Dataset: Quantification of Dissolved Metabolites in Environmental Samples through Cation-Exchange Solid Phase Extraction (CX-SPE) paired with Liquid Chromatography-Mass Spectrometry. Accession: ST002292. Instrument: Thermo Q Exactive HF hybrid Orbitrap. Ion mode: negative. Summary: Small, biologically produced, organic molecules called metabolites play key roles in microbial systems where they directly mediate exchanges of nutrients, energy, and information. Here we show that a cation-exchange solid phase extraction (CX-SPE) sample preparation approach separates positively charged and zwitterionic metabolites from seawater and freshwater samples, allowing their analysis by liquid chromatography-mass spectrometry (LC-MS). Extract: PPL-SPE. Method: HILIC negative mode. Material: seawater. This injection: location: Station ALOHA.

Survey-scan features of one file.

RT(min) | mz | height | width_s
6.35 | 237.090 | 1.5e5 | 5
6.35 | 137.046 | 1.5e5 | 5
6.35 | 226.109 | 1.5e5 | 36
6.35 | 127.050 | 1.5e5 | 7
6.35 | 110.071 | 1.4e5 | 6
6.35 | 217.084 | 1.4e5 | 8
6.35 | 178.073 | 1.4e5 | 8
6.35 | 193.073 | 1.4e5 | 5
6.35 | 218.105 | 1.4e5 | 4
6.35 | 117.019 | 1.4e5 | 4
6.35 | 152.046 | 1.3e5 | 8
6.35 | 180.077 | 1.3e5 | 5
6.35 | 205.073 | 1.3e5 | 5
6.35 | 204.089 | 1.3e5 | 7
6.35 | 169.052 | 1.3e5 | 6
6.35 | 141.066 | 1.3e5 | 6
6.35 | 188.057 | 1.3e5 | 7
6.35 | 224.094 | 1.2e5 | 7
6.35 | 257.116 | 1.2e5 | 7
6.35 | 164.046 | 1.2e5 | 7
6.35 | 112.051 | 1.2e5 | 4
6.35 | 98.035 | 1.2e5 | 7
6.35 | 227.105 | 1.2e5 | 5
6.35 | 200.057 | 1.2e5 | 5
6.35 | 240.101 | 1.2e5 | 5
6.35 | 143.034 | 1.2e5 | 56
6.35 | 241.085 | 1.2e5 | 4
6.35 | 211.074 | 1.2e5 | 11
6.35 | 199.062 | 1.1e5 | 6
6.35 | 142.040 | 1.1e5 | 6
6.35 | 229.084 | 1.1e5 | 14
6.35 | 251.106 | 1.1e5 | 4
6.35 | 226.073 | 1.1e5 | 5
6.35 | 182.047 | 1.1e5 | 5
6.35 | 176.057 | 1.0e5 | 4
6.35 | 187.098 | 1.0e5 | 6
6.35 | 217.073 | 1.0e5 | 6
6.35 | 197.083 | 1.0e5 | 7
6.35 | 155.036 | 1.0e5 | 6
6.35 | 151.051 | 1.0e5 | 6
6.35 | 232.084 | 1.0e5 | 5
6.35 | 176.094 | 9.9e4 | 5
6.35 | 140.046 | 9.9e4 | 12
6.35 | 94.004 | 9.8e4 | 8
6.35 | 297.154 | 9.8e4 | 232
6.35 | 115.050 | 9.6e4 | 4
6.35 | 154.062 | 9.6e4 | 5
6.35 | 219.089 | 9.6e4 | 8
6.35 | 117.045 | 9.5e4 | 5
6.35 | 242.105 | 9.4e4 | 6
6.35 | 122.071 | 9.2e4 | 7
6.35 | 134.864 | 8.7e4 | 33
6.35 | 115.029 | 8.5e4 | 11
6.35 | 158.035 | 8.5e4 | 10
6.35 | 244.084 | 8.4e4 | 7
6.35 | 252.101 | 8.4e4 | 6
6.35 | 253.085 | 8.3e4 | 9
6.35 | 269.116 | 8.3e4 | 4
6.35 | 146.046 | 8.2e4 | 10
6.35 | 95.060 | 8.2e4 | 8
6.35 | 231.088 | 8.2e4 | 6
6.35 | 195.067 | 8.0e4 | 6
6.35 | 281.116 | 7.9e4 | 4
6.35 | 267.100 | 7.8e4 | 9
6.35 | 265.149 | 7.6e4 | 10
6.35 | 164.057 | 7.6e4 | 4
6.35 | 189.089 | 7.5e4 | 7
6.35 | 207.089 | 7.3e4 | 9
6.35 | 179.093 | 7.3e4 | 5
6.35 | 282.111 | 7.2e4 | 6
6.35 | 126.055 | 7.2e4 | 8
6.35 | 93.019 | 7.2e4 | 7
6.35 | 240.089 | 7.1e4 | 6
6.35 | 266.117 | 7.1e4 | 5
6.35 | 139.062 | 7.0e4 | 8
6.35 | 172.051 | 6.9e4 | 12
6.35 | 137.071 | 6.9e4 | 14
6.35 | 231.100 | 6.8e4 | 4
6.35 | 246.100 | 6.7e4 | 6
6.35 | 248.080 | 6.5e4 | 7
6.35 | 165.041 | 6.3e4 | 7
6.35 | 125.071 | 6.2e4 | 5
6.35 | 170.046 | 6.2e4 | 11
6.35 | 181.051 | 6.0e4 | 11
6.35 | 112.014 | 5.8e4 | 12
6.35 | 270.112 | 5.8e4 | 6
6.35 | 88.003 | 5.7e4 | 8
6.35 | 188.083 | 5.6e4 | 6
6.35 | 126.030 | 5.6e4 | 22
6.35 | 238.085 | 5.5e4 | 9
6.35 | 294.111 | 5.4e4 | 8
6.35 | 87.019 | 5.4e4 | 15
6.35 | 206.068 | 5.3e4 | 8
6.35 | 226.085 | 5.2e4 | 8
6.35 | 129.045 | 5.0e4 | 4
6.35 | 283.095 | 4.7e4 | 10
6.35 | 293.116 | 4.5e4 | 11
6.35 | 254.104 | 4.3e4 | 71
6.35 | 269.250 | 4.3e4 | 5
6.35 | 127.076 | 3.9e4 | 133
6.36 | 79.956 | 1.9e5 | 33
6.39 | 185.105 | 5.5e4 | 8
6.39 | 140.985 | 5.1e4 | 34
6.41 | 192.933 | 6.4e4 | 24
6.44 | 212.018 | 6.3e4 | 51
6.44 | 95.984 | 5.4e4 | 27
6.44 | 94.963 | 5.2e4 | 16
6.46 | 89.013 | 1.4e5 | 5
6.46 | 161.083 | 1.3e5 | 6
6.46 | 218.069 | 8.2e4 | 10
6.46 | 180.078 | 4.9e4 | 31
6.46 | 99.044 | 4.7e4 | 111
6.46 | 162.030 | 4.4e4 | 31
6.46 | 138.055 | 3.7e4 | 10
6.47 | 210.060 | 1.8e5 | 19
6.47 | 93.020 | 6.7e4 | 10
6.47 | 353.125 | 3.8e4 | 30
6.49 | 221.155 | 5.6e4 | 13
6.49 | 68.024 | 5.5e4 | 8
6.49 | 257.240 | 5.0e4 | 18
6.50 | 61.027 | 7.6e4 | 57
6.50 | 169.834 | 5.4e4 | 17
6.50 | 326.188 | 4.5e4 | 78
6.50 | 209.934 | 4.0e4 | 12
6.52 | 371.219 | 5.9e4 | 27
6.53 | 190.935 | 7.4e4 | 18
6.53 | 117.055 | 5.1e4 | 68
6.53 | 222.970 | 3.7e4 | 12
6.53 | 146.985 | 3.7e4 | 22
6.55 | 61.018 | 8.4e4 | 13
6.55 | 170.082 | 5.2e4 | 33
6.57 | 227.303 | 5.1e4 | 72
6.57 | 125.899 | 3.7e4 | 11
6.58 | 226.010 | 4.3e4 | 90
6.60 | 211.277 | 5.1e4 | 96
6.60 | 61.010 | 4.3e4 | 24
6.61 | 87.008 | 1.6e5 | 167
6.63 | 325.094 | 4.3e4 | 12
6.63 | 220.084 | 4.1e4 | 22
6.63 | 154.062 | 3.9e4 | 10
6.64 | 238.128 | 7.1e4 | 243
6.64 | 243.100 | 6.4e4 | 23
6.64 | 91.039 | 4.2e4 | 32
6.64 | 61.004 | 3.9e4 | 26
6.64 | 351.146 | 3.8e4 | 41
6.66 | 185.154 | 4.1e4 | 38
6.66 | 187.073 | 4.1e4 | 6
6.66 | 228.932 | 3.9e4 | 23
6.69 | 178.054 | 6.4e4 | 46
6.71 | 82.960 | 3.9e4 | 31
6.72 | 119.034 | 1.0e5 | 34
6.74 | 66.009 | 2.5e5 | 7
6.74 | 93.008 | 2.0e5 | 6
6.74 | 69.008 | 1.1e5 | 7
6.74 | 109.051 | 5.9e4 | 13
6.74 | 76.003 | 4.7e4 | 16
6.75 | 122.035 | 2.7e5 | 13
6.75 | 108.019 | 1.7e5 | 6
6.75 | 167.053 | 1.3e5 | 56
6.75 | 123.067 | 1.1e5 | 13
6.75 | 84.019 | 9.3e4 | 12
6.75 | 76.987 | 7.8e4 | 8
6.75 | 241.084 | 4.5e4 | 31
6.75 | 134.059 | 4.1e4 | 8
6.75 | 121.059 | 4.1e4 | 20
6.75 | 151.039 | 4.0e4 | 12
6.77 | 212.018 | 6.5e4 | 18
6.77 | 395.136 | 5.9e4 | 18
6.77 | 367.141 | 5.0e4 | 83
6.77 | 365.125 | 3.9e4 | 27
6.77 | 381.120 | 3.7e4 | 24
6.78 | 256.087 | 1.6e5 | 56
6.78 | 135.030 | 7.5e4 | 23
6.80 | 166.957 | 5.2e4 | 33
6.83 | 195.066 | 5.6e4 | 10
6.83 | 181.062 | 4.2e4 | 7
6.85 | 94.004 | 5.7e4 | 20
6.85 | 182.058 | 4.6e4 | 26
6.85 | 339.109 | 4.0e4 | 32
6.85 | 369.156 | 3.7e4 | 8
6.86 | 212.134 | 5.9e4 | 15
6.86 | 189.066 | 5.3e4 | 46
6.86 | 152.035 | 4.8e4 | 25
6.86 | 197.063 | 4.7e4 | 24
6.86 | 196.025 | 4.5e4 | 35
6.89 | 369.120 | 4.3e4 | 25
6.91 | 108.995 | 4.5e4 | 115
6.91 | 94.997 | 4.4e4 | 16
6.91 | 157.012 | 4.3e4 | 38
6.91 | 127.039 | 4.0e4 | 6
6.94 | 283.638 | 6.5e4 | 415
6.94 | 227.303 | 6.2e4 | 25
6.94 | 61.027 | 6.1e4 | 16
6.94 | 133.065 | 5.2e4 | 28
6.94 | 246.099 | 5.2e4 | 18
6.94 | 190.056 | 4.7e4 | 33
6.94 | 269.249 | 3.7e4 | 26
6.94 | 301.094 | 3.7e4 | 21
6.96 | 212.132 | 6.2e4 | 161
6.96 | 94.997 | 6.0e4 | 49
6.97 | 61.998 | 8.4e4 | 12
6.97 | 196.074 | 4.6e4 | 23
6.97 | 323.126 | 4.0e4 | 11
6.99 | 144.066 | 5.8e4 | 24
6.99 | 100.960 | 5.1e4 | 85
6.99 | 204.072 | 4.7e4 | 22
7.00 | 87.019 | 4.4e4 | 13
7.00 | 503.208 | 4.4e4 | 22
7.02 | 61.027 | 7.7e4 | 17
7.02 | 288.059 | 6.7e4 | 141
7.02 | 381.156 | 3.9e4 | 23
7.04 | 116.934 | 1.5e5 | 70
7.04 | 123.901 | 1.2e5 | 86
7.04 | 99.044 | 4.1e4 | 11
7.05 | 122.035 | 2.1e5 | 7
7.08 | 184.109 | 6.5e4 | 82
7.08 | 166.093 | 3.9e4 | 161
7.10 | 131.084 | 9.6e4 | 8
7.10 | 245.067 | 3.9e4 | 38
7.14 | 61.003 | 6.2e4 | 22
7.14 | 61.011 | 4.3e4 | 13
7.16 | 179.057 | 2.2e5 | 5
7.16 | 200.094 | 2.0e5 | 4
7.16 | 225.089 | 2.0e5 | 5
7.16 | 216.089 | 1.9e5 | 11
7.16 | 160.062 | 1.8e5 | 4
7.16 | 151.062 | 1.6e5 | 9
7.16 | 133.040 | 1.5e5 | 13
7.16 | 178.062 | 1.3e5 | 5
7.16 | 191.094 | 1.2e5 | 8
7.16 | 174.078 | 1.2e5 | 18
7.16 | 110.071 | 1.1e5 | 5
7.16 | 89.023 | 1.1e5 | 136
7.16 | 94.040 | 9.9e4 | 8
7.16 | 110.043 | 9.1e4 | 9
7.16 | 178.073 | 8.3e4 | 7
7.16 | 201.089 | 8.3e4 | 8
7.16 | 211.074 | 8.2e4 | 10
7.16 | 227.105 | 8.0e4 | 4
7.16 | 219.088 | 7.7e4 | 11
7.16 | 154.062 | 7.7e4 | 8
7.16 | 147.030 | 7.6e4 | 9
7.16 | 164.057 | 6.1e4 | 12
7.16 | 126.030 | 6.0e4 | 23
7.16 | 135.019 | 5.5e4 | 22
7.16 | 172.071 | 5.5e4 | 8
7.16 | 112.051 | 5.4e4 | 10
7.16 | 192.089 | 5.3e4 | 8
7.16 | 82.960 | 5.3e4 | 28
7.16 | 61.010 | 5.2e4 | 32
7.16 | 158.035 | 5.1e4 | 17
7.16 | 283.629 | 4.8e4 | 357
7.16 | 188.083 | 4.7e4 | 9
7.16 | 240.101 | 4.3e4 | 7
7.16 | 141.066 | 4.2e4 | 6
7.16 | 235.073 | 4.2e4 | 36
7.16 | 253.084 | 4.1e4 | 7
7.16 | 231.088 | 4.0e4 | 14
7.16 | 206.068 | 4.0e4 | 12
7.16 | 181.073 | 4.0e4 | 5
7.16 | 226.073 | 3.9e4 | 11
7.16 | 292.892 | 3.8e4 | 36
7.16 | 159.030 | 3.7e4 | 7
7.17 | 61.001 | 2.7e5 | 5
7.17 | 79.956 | 2.2e5 | 55
7.17 | 132.867 | 1.1e5 | 164
7.17 | 150.030 | 8.6e4 | 21
7.17 | 212.018 | 6.5e4 | 35
7.17 | 68.024 | 6.4e4 | 7
7.17 | 93.019 | 5.3e4 | 11
7.17 | 180.078 | 4.9e4 | 18
7.19 | 211.912 | 4.3e4 | 10
7.19 | 94.931 | 3.7e4 | 10
7.21 | 165.041 | 4.5e4 | 57
7.21 | 76.003 | 4.1e4 | 7
7.21 | 218.105 | 3.9e4 | 21
7.22 | 471.944 | 5.0e4 | 52
7.24 | 90.009 | 2.3e5 | 19
7.24 | 116.024 | 1.5e5 | 10
7.24 | 119.061 | 1.1e5 | 7
7.24 | 89.013 | 1.0e5 | 30
7.24 | 174.067 | 1.0e5 | 9
7.24 | 251.105 | 5.1e4 | 5
7.24 | 230.068 | 4.3e4 | 19
7.24 | 172.051 | 4.0e4 | 15
7.24 | 160.070 | 3.9e4 | 6
7.25 | 312.012 | 7.0e4 | 26
7.25 | 61.027 | 6.9e4 | 16
7.25 | 170.101 | 5.8e4 | 34
7.25 | 233.155 | 3.8e4 | 72
7.27 | 560.877 | 4.3e4 | 27
7.27 | 93.045 | 4.2e4 | 33
7.28 | 131.084 | 2.0e5 | 18
7.28 | 167.053 | 1.6e5 | 41
7.28 | 84.044 | 5.4e4 | 11
7.30 | 112.014 | 4.4e4 | 20
7.32 | 257.940 | 1.1e5 | 22
7.33 | 212.877 | 4.9e4 | 98
7.35 | 241.218 | 3.9e4 | 16
7.36 | 78.973 | 6.4e4 | 92
7.36 | 137.024 | 5.9e4 | 24
7.36 | 158.016 | 4.8e4 | 21
7.36 | 365.125 | 4.8e4 | 39
7.36 | 178.073 | 4.6e4 | 6
7.36 | 133.065 | 3.8e4 | 5
7.38 | 420.171 | 6.0e4 | 21
7.38 | 310.131 | 5.2e4 | 42
7.38 | 132.020 | 4.0e4 | 22
7.39 | 76.003 | 4.4e4 | 6
7.41 | 94.997 | 5.2e4 | 15
7.42 | 188.939 | 6.9e4 | 72
7.44 | 297.099 | 4.7e4 | 49
7.44 | 323.115 | 4.7e4 | 16
7.44 | 212.236 | 3.9e4 | 21
7.44 | 337.130 | 3.7e4 | 6
7.44 | 409.151 | 3.7e4 | 25
7.45 | 61.017 | 2.4e5 | 14
7.45 | 100.039 | 1.4e5 | 209
7.45 | 162.030 | 4.7e4 | 42
7.45 | 116.034 | 4.6e4 | 43
7.47 | 90.009 | 2.7e5 | 6
7.47 | 198.078 | 2.7e5 | 4
7.47 | 202.073 | 2.6e5 | 4
7.47 | 225.089 | 2.4e5 | 4
7.47 | 121.040 | 2.3e5 | 4
7.47 | 160.051 | 2.2e5 | 4
7.47 | 160.062 | 2.2e5 | 4
7.47 | 134.072 | 2.2e5 | 4
7.47 | 185.083 | 2.0e5 | 4
7.47 | 119.024 | 2.0e5 | 4
7.47 | 178.062 | 1.8e5 | 5
7.47 | 191.094 | 1.8e5 | 5
7.47 | 161.046 | 1.8e5 | 4
7.47 | 210.079 | 1.7e5 | 4
7.47 | 133.040 | 1.7e5 | 4
7.47 | 94.040 | 1.6e5 | 5
7.47 | 104.024 | 1.6e5 | 5
7.47 | 164.046 | 1.5e5 | 4
7.47 | 165.078 | 1.4e5 | 5
7.47 | 228.089 | 1.4e5 | 4
7.47 | 151.062 | 1.4e5 | 6
7.47 | 161.083 | 1.4e5 | 30
7.47 | 158.046 | 1.3e5 | 4
7.47 | 174.067 | 1.3e5 | 5
7.47 | 108.039 | 1.2e5 | 5
7.47 | 98.035 | 1.2e5 | 6
7.47 | 156.056 | 1.2e5 | 4
7.47 | 176.082 | 1.2e5 | 5
7.47 | 158.072 | 1.2e5 | 4
7.47 | 109.051 | 1.1e5 | 5
7.47 | 239.105 | 1.1e5 | 5
7.47 | 243.100 | 1.1e5 | 5
7.47 | 230.105 | 1.1e5 | 4
7.47 | 255.100 | 1.1e5 | 5
7.47 | 193.073 | 1.0e5 | 8
7.47 | 199.074 | 9.9e4 | 6
7.47 | 205.073 | 9.8e4 | 6
7.47 | 242.105 | 9.7e4 | 8
7.47 | 232.084 | 9.1e4 | 5
7.47 | 241.084 | 9.1e4 | 6
7.47 | 142.040 | 8.9e4 | 4
7.47 | 226.073 | 8.8e4 | 6
7.47 | 154.061 | 8.7e4 | 6
7.47 | 237.090 | 8.6e4 | 12
7.47 | 151.051 | 8.6e4 | 4
7.47 | 223.074 | 8.4e4 | 5
7.47 | 240.089 | 7.9e4 | 7
7.47 | 211.074 | 7.9e4 | 9
7.47 | 252.101 | 7.7e4 | 5
7.47 | 251.105 | 7.7e4 | 5
7.47 | 180.078 | 7.2e4 | 4
7.47 | 143.035 | 7.2e4 | 7
7.47 | 227.105 | 7.0e4 | 6
7.47 | 267.100 | 6.5e4 | 7
7.47 | 195.067 | 6.0e4 | 19
7.47 | 182.047 | 5.8e4 | 11
7.47 | 149.054 | 5.8e4 | 8
7.47 | 158.035 | 5.7e4 | 6
7.47 | 155.035 | 5.6e4 | 12
7.47 | 141.066 | 5.3e4 | 14
7.47 | 119.048 | 5.1e4 | 6
7.47 | 164.057 | 4.8e4 | 10
7.47 | 164.065 | 4.7e4 | 10
7.47 | 189.041 | 4.5e4 | 8
7.47 | 61.004 | 4.3e4 | 18
7.47 | 177.041 | 4.1e4 | 12
7.47 | 204.072 | 3.8e4 | 20
7.47 | 93.020 | 3.8e4 | 14
7.49 | 125.899 | 5.4e4 | 22
7.49 | 259.937 | 3.9e4 | 16
7.52 | 148.113 | 4.4e4 | 18
7.53 | 366.036 | 4.0e4 | 39
7.55 | 144.066 | 6.4e4 | 11
7.55 | 211.912 | 4.4e4 | 29
7.56 | 178.996 | 7.0e4 | 20
7.56 | 201.113 | 5.5e4 | 28
7.56 | 299.114 | 4.7e4 | 72
7.56 | 94.931 | 3.8e4 | 35
7.58 | 395.136 | 4.1e4 | 59
7.59 | 94.962 | 5.6e4 | 28
